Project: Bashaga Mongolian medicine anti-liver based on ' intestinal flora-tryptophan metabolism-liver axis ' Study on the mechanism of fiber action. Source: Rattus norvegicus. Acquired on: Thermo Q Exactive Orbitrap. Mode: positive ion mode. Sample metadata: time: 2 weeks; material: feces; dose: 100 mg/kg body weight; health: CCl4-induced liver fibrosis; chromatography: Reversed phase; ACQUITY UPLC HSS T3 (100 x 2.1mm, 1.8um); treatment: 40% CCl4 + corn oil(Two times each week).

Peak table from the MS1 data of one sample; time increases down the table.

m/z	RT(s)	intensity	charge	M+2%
400.342	421	1.7e6	-	-
387.325	421	6.9e5	-	-
102.092	421	4.4e5	-	-
369.315	421	3.6e5	-	-
397.383	421	3.1e5	1	-
424.342	421	3.1e5	-	-
118.123	421	2.8e5	-	-
278.219	421	1.9e5	-	-
360.347	421	1.8e5	-	-
219.174	424	2.3e6	1	-
233.190	424	1.7e6	-	-
391.335	424	1.6e6	1	-
193.159	424	1.2e6	-	-
325.237	424	1.0e6	-	-
191.179	424	8.5e5	-	-
277.180	424	8.0e5	-	-
205.159	424	7.6e5	-	-
309.242	424	7.5e5	-	-
261.221	424	5.9e5	-	-
317.284	424	5.5e5	-	-
367.245	424	5.3e5	-	-
247.205	424	5.0e5	-	-
299.273	424	4.9e5	-	-
327.268	424	4.3e5	-	-
421.309	424	3.8e5	-	-
245.190	424	3.2e5	-	-
201.976	424	2.8e5	-	-
283.242	424	2.8e5	-	-
259.205	424	2.7e5	-	-
383.294	424	2.6e5	-	-
179.143	424	2.5e5	-	-
221.190	424	2.2e5	-	-
186.981	424	2.2e5	-	-
379.336	424	2.1e5	-	-
287.237	424	2.1e5	-	-
285.258	424	1.8e5	-	-
330.336	426	1.7e6	-	-
251.128	426	8.8e5	-	-
429.261	426	6.6e5	-	-
551.359	426	6.6e5	-	-
113.017	426	5.1e5	-	-
301.252	426	5.1e5	-	-
353.269	426	4.8e5	-	-
158.986	426	4.5e5	-	-
337.237	426	3.9e5	-	-
515.296	426	3.7e5	-	-
393.261	426	3.4e5	-	-
381.348	426	3.3e5	-	-
263.237	426	3.1e5	-	-
458.371	426	2.8e5	-	-
124.087	426	1.8e5	-	-
455.315	428	1.9e6	1	-
482.324	428	1.0e6	-	-
111.522	428	6.4e5	-	-
427.207	428	5.3e5	-	-
568.340	428	4.7e5	-	-
200.247	428	4.2e5	-	-
427.284	428	3.8e5	-	-
573.340	428	3.7e5	-	-
132.531	428	3.5e5	-	-
466.352	428	3.4e5	-	-
146.980	428	3.0e5	-	-
431.315	430	1.5e6	-	-
298.310	430	8.0e5	-	-
200.230	430	3.1e5	-	-
143.981	430	2.6e5	-	-
414.308	430	2.2e5	-	-
586.379	432	2.2e6	1	-
451.320	432	1.9e6	-	-
469.331	432	1.8e6	-	-
411.358	432	1.5e6	-	-
487.341	432	7.3e5	-	-
265.180	432	6.9e5	-	-
487.287	432	4.4e5	-	-
291.232	432	2.9e5	-	-
237.148	432	2.6e5	-	-
517.387	432	2.4e5	-	-
566.321	434	1.2e6	-	-
665.459	434	1.2e6	-	-
358.331	434	1.1e6	-	-
457.367	434	1.1e6	-	-
467.277	434	1.1e6	-	-
503.370	434	1.0e6	-	-
169.122	434	1.0e6	-	-
170.096	434	1.0e6	-	-
455.352	434	9.8e5	-	-
397.346	434	9.8e5	-	-
377.320	434	9.7e5	-	-
519.329	434	8.6e5	-	-
485.287	434	8.3e5	-	-
219.138	434	7.4e5	-	-
449.287	434	7.1e5	-	-
688.447	434	6.7e5	-	-
449.266	434	6.3e5	-	-
217.159	434	5.9e5	-	-
547.361	434	5.2e5	-	-
501.319	434	3.6e5	-	-
477.319	434	3.6e5	-	-
663.443	434	3.3e5	-	-
105.070	436	2.3e6	-	-
286.256	436	2.2e6	1	-
131.086	436	2.2e6	-	-
431.256	436	2.2e6	-	-
393.299	436	2.2e6	-	-
173.132	436	2.1e6	-	-
456.307	436	2.1e6	-	-
410.326	436	2.1e6	-	-
107.086	436	2.0e6	-	-
241.195	436	2.0e6	-	-
177.127	436	1.9e6	-	-
398.305	436	1.9e6	-	-
167.107	436	1.9e6	-	-
211.148	436	1.9e6	-	-
287.200	436	1.8e6	-	-
217.195	436	1.8e6	-	-
237.185	436	1.8e6	-	-
193.122	436	1.7e6	-	-
838.503	436	1.7e6	-	-
257.226	436	1.7e6	-	-
488.246	436	1.6e6	-	-
412.274	436	1.5e6	2	-
297.257	436	1.5e6	-	-
109.101	436	1.5e6	-	-
433.292	436	1.4e6	-	-
229.158	436	1.4e6	-	-
311.273	436	1.4e6	-	-
163.112	436	1.4e6	-	-
233.153	436	1.3e6	-	-
620.298	436	1.2e6	-	-
291.195	436	1.2e6	-	-
162.136	436	1.2e6	-	-
564.331	436	1.2e6	1	-
829.554	436	1.2e6	-	-
513.355	436	1.1e6	-	-
273.185	436	1.1e6	-	-
225.164	436	1.1e6	-	-
457.312	436	1.1e6	-	-
315.232	436	1.1e6	-	-
135.080	436	1.0e6	-	-
248.148	436	1.0e6	-	-
223.169	436	1.0e6	-	-
397.310	436	9.9e5	-	-
515.371	436	9.6e5	-	-
546.321	436	9.4e5	-	-
599.368	436	9.3e5	-	-
289.216	436	9.3e5	-	-
155.107	436	9.3e5	-	-
309.206	436	8.6e5	-	-
203.143	436	8.5e5	-	-
185.132	436	8.3e5	-	-
171.117	436	8.0e5	-	-
437.326	436	4.3e5	-	-
929.480	436	4.2e5	-	-
151.112	436	4.0e5	-	-
835.511	436	3.9e5	-	-
153.091	436	3.7e5	-	-
141.091	436	3.7e5	-	-
191.143	436	3.6e5	-	-
125.096	436	2.4e5	-	-
481.329	439	1.6e6	1	-
117.070	439	8.1e5	-	-
483.308	439	7.7e5	-	-
529.249	439	6.7e5	-	-
227.179	439	6.5e5	-	-
433.331	439	6.1e5	-	-
239.143	439	4.4e5	-	-
342.337	441	1.5e6	1	-
257.153	441	1.2e6	2	-
600.358	441	9.2e5	-	-
865.531	441	8.4e5	-	-
429.240	441	8.0e5	-	-
371.241	441	7.4e5	-	-
331.247	441	5.9e5	-	-
109.102	441	5.4e5	-	-
257.190	441	4.7e5	-	-
157.101	441	4.6e5	-	-
213.164	441	4.3e5	-	-
497.324	441	3.6e5	-	-
892.551	443	1.9e6	-	-
805.557	443	1.7e6	-	-
415.188	443	1.0e6	-	-
405.314	443	8.4e5	-	-
437.170	443	6.5e5	-	-
339.250	443	6.1e5	-	-
485.324	443	5.9e5	-	-
299.258	443	5.8e5	-	-
499.340	443	4.9e5	-	-
516.234	443	4.1e5	-	-
670.363	443	3.7e5	-	-
245.190	443	2.7e5	-	-
165.127	443	2.3e5	-	-
335.219	443	1.7e5	-	-
263.164	445	2.1e6	-	-
427.321	445	1.4e6	1	-
374.326	445	5.7e5	-	-
233.190	445	5.6e5	-	-
445.367	445	5.6e5	-	-
475.304	445	2.2e5	-	-
391.284	445	2.2e5	-	-
472.350	445	2.1e5	-	-
302.305	445	1.8e5	-	-
441.372	447	1.4e6	1	-
293.211	447	1.2e6	1	-
437.341	447	5.4e5	1	-
273.257	447	5.3e5	-	-
498.327	447	5.2e5	-	-
459.383	447	3.8e5	-	-
311.185	447	2.7e5	-	-
358.368	449	7.4e5	-	-
359.185	449	4.9e5	-	-
391.245	449	3.1e5	-	-
281.247	451	1.9e6	1	-
393.315	451	1.5e6	1	-
263.237	451	1.1e6	1	-
479.313	451	1.0e6	-	-
417.296	451	8.6e5	-	-
506.384	451	7.8e5	-	-
295.263	451	5.1e5	-	-
453.336	451	4.2e5	-	-
245.226	451	3.5e5	-	-
314.305	451	3.4e5	-	-
128.951	451	2.7e5	-	-
366.267	451	2.5e5	-	-
444.319	451	2.4e5	-	-
526.301	451	1.8e5	-	-
153.011	451	1.7e5	-	-
421.310	454	1.3e6	1	-
455.315	454	1.2e6	1	-
381.315	454	9.2e5	-	-
326.378	454	8.3e5	-	-
353.266	454	8.0e5	-	-
371.294	454	7.6e5	-	-
457.296	454	4.7e5	-	-
488.373	454	4.3e5	-	-
195.081	454	3.4e5	-	-
245.153	454	3.1e5	-	-
330.336	454	3.1e5	-	-
197.096	454	3.0e5	-	-
331.284	454	2.9e5	-	-
235.133	454	2.5e5	-	-
102.536	454	2.4e5	-	-
123.041	454	2.4e5	-	-
209.096	454	2.3e5	-	-
432.319	454	2.2e5	-	-
152.995	454	2.1e5	-	-
447.347	454	2.1e5	-	-
689.400	454	2.1e5	-	-
327.268	454	1.8e5	-	-
417.336	456	2.3e6	1	-
200.201	456	1.7e6	-	-
401.341	456	1.1e6	1	-
169.977	456	1.0e6	-	-
407.330	456	8.7e5	-	-
367.299	456	5.3e5	-	-
167.013	456	4.0e5	-	-
441.301	456	3.7e5	-	-
314.342	456	3.7e5	-	-
449.327	456	3.7e5	-	-
419.352	456	3.6e5	-	-
112.520	456	3.0e5	-	-
348.326	456	2.9e5	-	-
429.299	456	2.3e5	-	-
377.263	456	2.2e5	-	-
439.284	456	2.2e5	-	-
399.326	458	1.9e6	1	-
401.287	458	1.8e6	-	-
496.339	458	1.3e6	-	-
485.249	458	8.8e5	-	-
462.298	458	8.3e5	-	-
437.305	458	4.5e5	-	-
507.231	458	3.5e5	-	-
480.368	458	2.7e5	-	-
466.352	458	2.6e5	-	-
495.308	458	2.3e5	-	-
546.357	458	1.9e5	-	-
307.226	460	4.9e5	-	-
466.334	460	4.8e5	-	-
122.547	460	4.7e5	-	-
351.253	462	1.6e6	-	-
446.309	462	5.2e5	-	-
333.242	462	3.6e5	-	-
382.317	462	3.2e5	-	-
112.520	462	3.0e5	-	-
353.248	462	1.7e5	-	-
439.357	464	2.3e6	1	-
219.211	464	1.9e6	1	-
683.506	464	1.8e6	1	11
476.274	464	1.7e6	-	-
436.282	464	1.1e6	-	-
644.421	464	9.5e5	1	-
333.203	464	7.2e5	-	-
421.346	464	7.0e5	-	-
404.282	464	5.2e5	-	-
347.220	464	4.5e5	-	-
504.308	464	4.1e5	-	-
273.221	464	3.5e5	-	-
313.237	464	3.2e5	-	-
281.211	464	3.0e5	-	-
181.159	464	2.7e5	-	-
199.169	464	2.7e5	-	-
167.143	464	2.6e5	-	-
153.127	464	2.4e5	-	-
139.112	464	2.4e5	-	-
631.359	464	2.3e5	-	-
195.175	464	2.1e5	-	-
157.122	464	1.9e5	-	-
143.107	464	1.7e5	-	-
171.138	464	1.7e5	-	-
277.216	467	2.0e6	1	-
339.289	467	7.3e5	-	-
357.299	467	6.5e5	-	-
384.334	467	4.5e5	-	-
171.993	467	2.2e5	-	-
296.230	467	1.8e5	-	-
371.258	469	6.3e5	-	-
325.237	469	5.2e5	-	-
703.386	469	4.6e5	-	-
459.310	469	3.8e5	-	-
365.320	469	2.9e5	-	-
265.252	469	2.7e5	-	-
407.294	469	2.7e5	-	-
161.132	471	7.2e5	-	-
257.211	471	5.1e5	-	-
189.127	471	4.9e5	-	-
309.206	471	3.8e5	-	-
197.154	471	3.5e5	-	-
331.188	471	2.6e5	-	-
368.188	471	1.9e5	-	-
480.308	473	1.9e6	1	-
235.169	473	1.3e6	1	-
411.362	473	8.9e5	1	-
658.400	473	8.3e5	1	-
413.341	473	6.2e5	1	-
300.254	473	5.7e5	-	-
291.195	473	5.3e5	-	-
289.216	473	4.6e5	-	-
200.227	473	4.4e5	-	-
370.188	473	4.1e5	-	-
340.272	473	3.7e5	-	-
310.237	473	3.5e5	-	-
477.319	473	3.0e5	-	-
139.018	473	2.9e5	-	-
461.326	473	2.4e5	-	-
487.376	473	2.4e5	-	-
261.185	473	2.2e5	-	-
518.322	475	1.9e6	1	-
389.305	475	1.7e6	1	-
417.336	475	1.3e6	-	-
385.346	475	9.9e5	-	-
661.524	475	8.9e5	1	-
367.336	475	6.3e5	1	-
112.520	475	4.0e5	-	-
283.245	475	3.5e5	-	-
728.405	475	2.9e5	1	-
405.314	475	2.7e5	-	-
125.986	475	2.1e5	-	-
720.524	475	1.8e5	-	-
327.253	475	1.8e5	-	-
443.183	478	1.8e6	1	-
501.356	478	8.1e5	1	-
349.235	478	7.1e5	-	-
295.263	478	7.1e5	-	-
309.242	478	6.7e5	-	-
465.165	478	6.6e5	-	-
311.221	478	5.8e5	-	-
460.209	478	4.5e5	-	-
525.355	478	4.5e5	-	-
423.362	480	1.2e6	1	-
426.344	480	1.0e6	-	-
407.330	480	9.9e5	-	-
461.363	480	3.4e5	-	-
297.242	482	2.1e6	1	-
483.344	482	1.6e6	1	-
370.295	482	1.0e6	-	-
261.221	482	9.7e5	-	-
344.352	482	9.7e5	1	-
473.325	482	6.6e5	1	-
367.299	482	5.5e5	-	-
243.211	482	5.4e5	-	-
317.268	482	3.7e5	-	-
327.268	482	3.3e5	-	-
401.341	484	2.2e6	1	-
459.347	484	1.7e6	1	-
383.331	484	1.5e6	-	-
454.389	484	1.2e6	-	-
532.345	484	4.3e5	-	-
556.369	484	2.1e5	-	-
431.312	486	8.0e5	-	-
413.304	486	4.1e5	-	-
369.315	486	2.5e5	-	-
387.289	489	1.3e6	1	-
417.336	489	1.1e6	-	-
369.279	489	7.6e5	-	-
421.309	489	7.6e5	-	-
485.325	489	7.3e5	1	-
467.315	489	7.2e5	-	-
170.060	489	3.1e5	-	-
659.353	489	2.9e5	-	-
471.272	489	2.2e5	-	-
353.267	491	1.3e6	1	-
